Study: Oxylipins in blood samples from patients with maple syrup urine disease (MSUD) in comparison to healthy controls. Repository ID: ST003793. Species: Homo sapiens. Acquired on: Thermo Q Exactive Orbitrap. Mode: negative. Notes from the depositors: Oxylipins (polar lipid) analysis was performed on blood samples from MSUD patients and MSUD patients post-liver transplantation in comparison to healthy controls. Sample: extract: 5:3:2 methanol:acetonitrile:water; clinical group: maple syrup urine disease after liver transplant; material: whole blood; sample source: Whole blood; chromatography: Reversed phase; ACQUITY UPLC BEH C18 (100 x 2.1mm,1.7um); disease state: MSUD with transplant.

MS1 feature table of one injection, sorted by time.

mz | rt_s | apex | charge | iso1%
479.970 | 142 | 5.0e4 | - | -
301.120 | 142 | 4.8e4 | - | -
117.039 | 142 | 4.3e4 | - | -
178.888 | 142 | 4.2e4 | - | -
237.113 | 142 | 4.2e4 | - | -
211.134 | 142 | 4.0e4 | - | -
538.243 | 142 | 3.9e4 | - | -
548.263 | 142 | 3.6e4 | - | -
117.918 | 142 | 3.6e4 | - | -
498.192 | 142 | 2.0e5 | 1 | 25
129.018 | 142 | 7.4e4 | - | -
289.106 | 143 | 1.2e5 | - | -
223.096 | 143 | 5.8e4 | - | -
631.242 | 143 | 1.5e5 | 1 | 44
221.118 | 143 | 1.4e5 | - | -
541.266 | 143 | 5.8e4 | - | -
269.140 | 143 | 3.6e4 | - | -
241.039 | 144 | 8.2e4 | - | -
224.027 | 144 | 4.7e4 | - | -
225.025 | 144 | 3.9e4 | - | -
223.028 | 144 | 3.3e5 | - | -
484.734 | 144 | 1.5e5 | 2 | 45
365.144 | 144 | 4.8e4 | - | -
235.097 | 144 | 1.7e5 | - | -
385.170 | 144 | 1.6e5 | 1 | 22
618.958 | 144 | 1.3e5 | - | -
182.988 | 144 | 1.2e5 | - | -
255.124 | 144 | 6.6e4 | - | -
385.224 | 144 | 6.1e4 | - | -
247.014 | 144 | 4.4e4 | - | -
191.107 | 145 | 2.7e5 | 1 | 13
269.130 | 145 | 2.2e5 | 1 | 19
213.113 | 145 | 2.2e5 | - | -
257.080 | 145 | 1.8e5 | - | -
522.189 | 145 | 5.3e4 | - | -
174.963 | 145 | 4.5e4 | - | -
403.089 | 145 | 4.2e4 | - | -
127.086 | 145 | 4.1e4 | - | -
335.102 | 145 | 3.6e5 | 1 | 19
564.258 | 145 | 9.0e4 | - | -
357.110 | 145 | 7.2e4 | - | -
470.197 | 145 | 6.6e4 | - | -
373.104 | 145 | 6.1e4 | - | -
397.072 | 145 | 5.8e4 | - | -
281.103 | 145 | 5.1e4 | - | -
639.247 | 145 | 6.4e4 | - | -
232.915 | 145 | 6.0e4 | - | -
527.213 | 145 | 4.3e4 | - | -
216.937 | 145 | 3.9e4 | - | -
228.103 | 146 | 4.7e4 | - | -
195.102 | 146 | 4.6e4 | - | -
228.132 | 146 | 4.4e4 | - | -
253.098 | 146 | 2.7e5 | 1 | 19
343.130 | 147 | 1.7e5 | - | -
502.223 | 147 | 1.6e5 | 1 | 27
472.661 | 147 | 1.2e5 | - | -
150.946 | 147 | 8.8e4 | - | -
110.023 | 147 | 3.6e4 | - | -
236.096 | 147 | 1.4e5 | - | -
152.034 | 147 | 4.9e4 | - | -
259.112 | 148 | 1.6e5 | - | -
287.123 | 148 | 6.4e4 | - | -
473.163 | 148 | 6.3e4 | - | -
512.207 | 148 | 4.6e4 | - | -
243.160 | 148 | 3.6e4 | - | -
159.102 | 148 | 3.6e5 | 1 | 9
157.011 | 148 | 2.8e5 | - | -
341.115 | 148 | 1.4e5 | - | -
273.135 | 148 | 8.8e4 | - | -
211.097 | 148 | 6.9e4 | - | -
422.191 | 148 | 4.8e4 | - | -
313.166 | 148 | 4.6e4 | - | -
132.029 | 148 | 4.0e4 | - | -
461.240 | 148 | 3.7e4 | - | -
228.160 | 148 | 2.8e5 | 1 | 13
225.113 | 148 | 2.7e5 | 1 | 15
161.012 | 148 | 1.1e5 | - | -
391.213 | 148 | 5.4e4 | - | -
142.995 | 148 | 4.9e4 | - | -
174.963 | 148 | 4.2e4 | - | -
165.055 | 149 | 1.8e5 | - | -
365.198 | 149 | 3.9e4 | - | -
197.093 | 149 | 3.6e4 | - | -
522.248 | 149 | 8.7e4 | - | -
149.060 | 149 | 3.6e4 | - | -
139.112 | 150 | 3.6e4 | - | -
179.055 | 150 | 9.3e4 | - | -
632.204 | 150 | 8.9e4 | - | -
279.614 | 150 | 1.8e5 | - | -
230.140 | 150 | 1.2e5 | - | -
510.189 | 150 | 8.5e4 | - | -
371.190 | 151 | 9.5e4 | - | -
424.155 | 151 | 1.8e5 | 1 | 23
415.216 | 151 | 8.3e4 | - | -
160.975 | 151 | 2.2e5 | - | -
301.120 | 151 | 9.3e4 | - | -
397.169 | 151 | 6.8e4 | - | -
656.287 | 151 | 6.7e4 | - | -
239.129 | 151 | 6.4e4 | - | -
229.054 | 151 | 6.4e4 | - | -
467.193 | 151 | 4.9e4 | - | -
280.116 | 151 | 4.9e4 | - | -
299.054 | 151 | 4.8e4 | - | -
550.184 | 151 | 4.2e4 | - | -
174.962 | 151 | 4.0e4 | - | -
528.265 | 151 | 3.9e4 | - | -
231.066 | 152 | 3.0e5 | 1 | 14
263.129 | 152 | 5.3e4 | - | -
281.140 | 152 | 8.9e4 | - | -
263.628 | 152 | 4.5e4 | - | -
189.888 | 152 | 3.7e4 | - | -
598.325 | 153 | 1.1e5 | 1 | 38
205.087 | 153 | 4.9e4 | - | -
522.189 | 153 | 4.4e4 | - | -
409.224 | 153 | 4.3e4 | - | -
125.096 | 153 | 8.4e4 | - | -
463.256 | 153 | 3.9e4 | - | -
288.620 | 154 | 3.7e5 | 2 | 36
469.162 | 154 | 3.9e4 | - | -
613.360 | 154 | 6.3e4 | - | -
403.089 | 154 | 4.6e4 | - | -
335.102 | 154 | 3.0e5 | 1 | 17
327.135 | 154 | 7.3e4 | - | -
389.136 | 154 | 7.0e4 | - | -
416.187 | 154 | 4.9e4 | - | -
287.150 | 154 | 4.7e4 | - | -
191.118 | 154 | 4.7e4 | - | -
393.229 | 154 | 4.3e4 | - | -
397.072 | 154 | 4.0e4 | - | -
172.105 | 155 | 5.3e4 | - | -
397.206 | 155 | 4.7e4 | - | -
239.090 | 155 | 4.4e4 | - | -
658.302 | 155 | 4.1e4 | - | -
181.086 | 155 | 3.7e4 | - | -
218.982 | 156 | 4.1e5 | 1 | 7
160.975 | 156 | 2.3e5 | - | -
424.155 | 156 | 1.5e5 | - | -
159.087 | 156 | 5.2e4 | - | -
556.234 | 156 | 5.2e4 | - | -
232.931 | 156 | 4.5e4 | - | -
174.963 | 156 | 4.5e4 | - | -
257.819 | 156 | 4.5e4 | - | -
343.130 | 156 | 4.4e4 | - | -
306.910 | 156 | 4.2e4 | - | -
417.213 | 156 | 3.9e4 | - | -
511.255 | 156 | 3.8e4 | - | -
293.140 | 156 | 9.5e4 | - | -
514.161 | 156 | 4.3e4 | - | -
149.047 | 156 | 4.1e4 | - | -
492.178 | 157 | 3.5e5 | 1 | 30
283.155 | 157 | 1.0e5 | - | -
597.236 | 157 | 7.4e4 | - | -
131.983 | 157 | 3.9e4 | - | -
280.622 | 157 | 3.8e4 | - | -
227.129 | 157 | 4.0e5 | 1 | 15
330.118 | 157 | 5.1e4 | - | -
371.125 | 157 | 4.6e4 | - | -
369.229 | 157 | 4.3e4 | - | -
344.036 | 157 | 4.1e4 | - | -
295.117 | 157 | 4.0e4 | - | -
115.075 | 158 | 1.6e5 | - | -
338.020 | 158 | 7.7e4 | - | -
101.932 | 158 | 7.1e4 | - | -
568.234 | 158 | 5.5e4 | - | -
462.229 | 158 | 5.2e4 | - | -
276.037 | 158 | 4.5e4 | - | -
102.932 | 158 | 3.9e4 | - | -
162.076 | 158 | 3.6e4 | - | -
276.049 | 158 | 2.7e5 | 1 | 13
425.118 | 158 | 7.1e4 | - | -
503.134 | 158 | 5.9e4 | - | -
469.227 | 158 | 5.0e4 | - | -
188.887 | 158 | 3.7e4 | - | -
143.045 | 158 | 3.6e4 | - | -
435.146 | 158 | 3.4e5 | 1 | 26
460.213 | 158 | 1.2e5 | 1 | 36
266.021 | 158 | 6.2e4 | - | -
497.117 | 158 | 6.2e4 | - | -
411.239 | 158 | 5.8e4 | - | -
450.192 | 158 | 4.6e4 | - | -
329.115 | 159 | 1.9e5 | - | -
663.231 | 159 | 4.3e4 | - | -
500.208 | 159 | 2.2e5 | - | -
399.185 | 159 | 5.9e4 | - | -
249.978 | 159 | 4.1e4 | - | -
522.189 | 159 | 4.0e4 | - | -
335.102 | 159 | 3.0e5 | 1 | 21
371.190 | 159 | 2.2e5 | 1 | 22
222.878 | 160 | 5.7e4 | - | -
403.089 | 160 | 5.4e4 | - | -
259.014 | 160 | 4.1e4 | - | -
371.002 | 160 | 3.8e4 | - | -
387.115 | 160 | 7.1e4 | - | -
474.228 | 160 | 6.0e4 | - | -
501.211 | 160 | 5.5e4 | - | -
415.198 | 160 | 5.3e4 | - | -
239.090 | 160 | 4.7e4 | - | -
255.822 | 160 | 4.6e4 | - | -
244.998 | 160 | 4.3e4 | - | -
268.869 | 160 | 4.2e4 | - | -
